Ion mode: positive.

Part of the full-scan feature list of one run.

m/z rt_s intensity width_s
131.969 302 5.2e0 4
596.178 302 1.1e1 3
149.958 302 5.1e0 5
100.511 303 1.3e1 3
208.955 303 6.1e0 6
711.307 303 2.0e0 6
185.989 303 7.1e0 5
170.981 303 3.0e0 4
102.087 304 3.0e0 4
115.964 305 1.3e1 5
184.996 305 5.1e0 5
113.020 305 3.0e0 5
117.937 306 9.0e0 9
143.964 306 7.2e0 4
156.969 306 1.3e1 6
711.291 306 2.0e0 4
127.047 307 7.3e0 5
101.014 307 4.1e0 5
110.016 308 1.0e1 5
140.991 308 6.1e0 3
639.192 310 2.1e1 4
378.275 310 4.1e0 4
102.023 311 8.7e0 3
112.019 312 2.2e1 16
111.987 312 2.2e1 9
112.520 312 5.1e0 6
503.204 312 1.9e1 6
550.250 312 9.1e0 3
112.958 312 8.1e0 7
209.158 313 2.4e1 3
102.092 313 6.2e0 2
171.990 314 1.2e1 9
110.020 315 2.0e1 4
154.995 315 1.9e1 11
149.030 315 1.2e1 4
100.510 315 1.1e1 8
891.175 315 1.0e1 3
145.938 316 1.1e1 4
165.989 316 5.1e0 5
534.285 316 5.1e0 5
605.082 316 8.1e0 4
102.035 316 3.0e0 6
496.800 317 1.4e1 4
741.214 317 9.1e0 6
636.036 317 9.1e0 4
1041.188 317 2.0e1 2
112.953 318 7.1e0 4
401.155 318 6.3e0 5
633.092 318 2.4e1 4
497.340 318 1.1e1 3
159.970 319 1.2e1 6
143.957 319 5.6e0 4
102.100 319 5.1e0 4
845.207 320 1.8e1 4
133.107 320 2.2e1 4
285.080 320 7.1e0 4
102.015 321 6.7e0 10
143.963 322 1.4e1 4
195.133 322 1.0e1 5
156.966 322 8.1e0 5
163.982 322 5.1e0 4
303.897 322 8.1e0 5
137.989 323 6.1e0 4
126.969 323 5.1e0 7
102.019 323 1.0e1 3
131.979 323 5.5e0 6
462.208 323 2.0e0 4
241.886 324 9.1e0 5
111.522 324 8.1e0 4
143.048 324 4.2e0 3
102.095 324 7.1e0 4
171.996 325 1.1e1 6
156.961 325 7.1e0 9
827.134 325 2.0e0 3
625.144 325 2.0e0 5
182.985 326 8.1e0 4
158.004 327 1.7e1 7
282.228 328 3.0e0 7
744.258 328 9.1e0 4
112.960 329 1.3e1 4
138.990 329 4.1e0 4
100.962 329 3.3e0 4
331.078 330 1.9e1 3
145.931 331 9.1e0 5
111.987 331 1.8e1 10
100.511 332 1.4e1 10
117.964 332 6.1e0 4
771.215 333 1.9e1 3
169.977 333 1.9e1 8
112.517 333 5.1e0 5
933.264 334 4.1e0 4
117.941 334 6.1e0 3
114.971 335 1.5e1 6
241.884 335 8.1e0 9
100.511 335 1.1e1 2
102.091 336 8.1e0 3
102.016 336 5.6e0 5
115.969 337 1.2e1 12
149.035 337 4.1e0 5
660.192 337 1.3e1 3
112.964 338 1.2e1 4
149.954 338 1.2e1 5
139.990 338 9.6e0 5
102.038 338 4.5e0 5
147.970 339 4.2e0 4
803.708 339 2.0e0 4
101.967 340 2.0e0 2
172.001 340 1.2e1 5
1493.545 340 2.0e0 5
158.003 341 1.8e1 3
117.942 341 6.9e0 4
169.980 341 1.4e1 5
140.971 342 3.0e0 3
579.141 342 1.5e1 5
493.134 342 1.3e1 4
114.969 342 8.1e0 4
149.963 342 7.1e0 4
143.038 342 5.1e0 4
111.522 343 8.1e0 9
111.987 344 2.2e1 4
171.161 344 6.1e0 3
131.964 344 5.1e0 6
828.176 344 2.0e0 4
142.968 345 8.1e0 10
149.956 346 1.1e1 6
141.000 346 6.1e0 4
116.977 346 6.1e0 7
148.975 346 2.0e0 6
100.510 347 1.3e1 6
331.097 347 1.0e1 6
580.106 347 4.1e0 6
437.170 347 4.0e0 4
151.950 347 3.0e0 5
158.006 347 2.2e1 4
112.018 348 2.6e1 34
147.932 348 2.0e0 4
169.983 349 1.2e1 5
144.967 349 2.0e0 3
114.974 349 1.4e1 6
236.939 349 6.1e0 5
493.135 350 6.1e0 5
219.098 350 6.2e0 5
102.097 351 7.1e0 5
127.968 351 6.1e0 4
213.887 351 4.1e0 6
125.983 351 5.1e0 4
547.190 352 3.0e0 3
163.991 352 2.0e0 4
112.961 352 1.5e1 16
102.016 352 7.5e0 4
139.039 353 2.2e1 6
100.513 353 1.4e1 4
126.961 353 7.1e0 3
158.007 354 1.6e1 4
139.966 354 6.1e0 3
100.008 354 5.1e0 4
1504.828 354 3.0e0 2
102.022 354 6.5e0 4
127.974 355 4.1e0 3
528.166 355 3.0e0 4
111.520 356 1.2e1 5
311.135 356 4.1e0 5
208.987 356 3.0e0 5
169.980 357 1.7e1 7
171.995 357 1.2e1 8
126.956 357 7.3e0 4
1469.397 357 6.1e0 4
241.889 360 1.2e1 6
699.203 361 2.8e1 4
115.967 361 1.8e1 17
258.898 361 6.1e0 4
100.510 362 1.2e1 11
102.096 362 5.1e0 7
746.230 363 2.0e0 5
121.960 363 2.0e0 4
659.204 364 2.4e1 3
139.990 364 1.4e1 3
143.962 364 1.2e1 5
110.021 364 2.0e1 14
138.977 365 3.0e0 4
982.965 365 2.0e0 3
303.887 365 8.1e0 6
149.022 365 5.1e0 4
116.973 365 3.0e0 6
153.009 366 3.0e0 5
109.025 366 3.0e0 4
236.157 366 2.0e0 4
111.985 366 2.2e1 20
145.934 366 1.0e1 5
149.955 366 8.1e0 3
115.963 367 1.4e1 6
182.986 367 1.6e1 5
156.975 367 1.4e1 3
158.010 368 1.4e1 6
1463.165 368 2.0e0 4
124.974 368 2.0e0 4
112.017 368 2.2e1 4
127.973 369 3.0e0 3
130.013 370 1.1e1 10
128.034 370 2.0e0 5
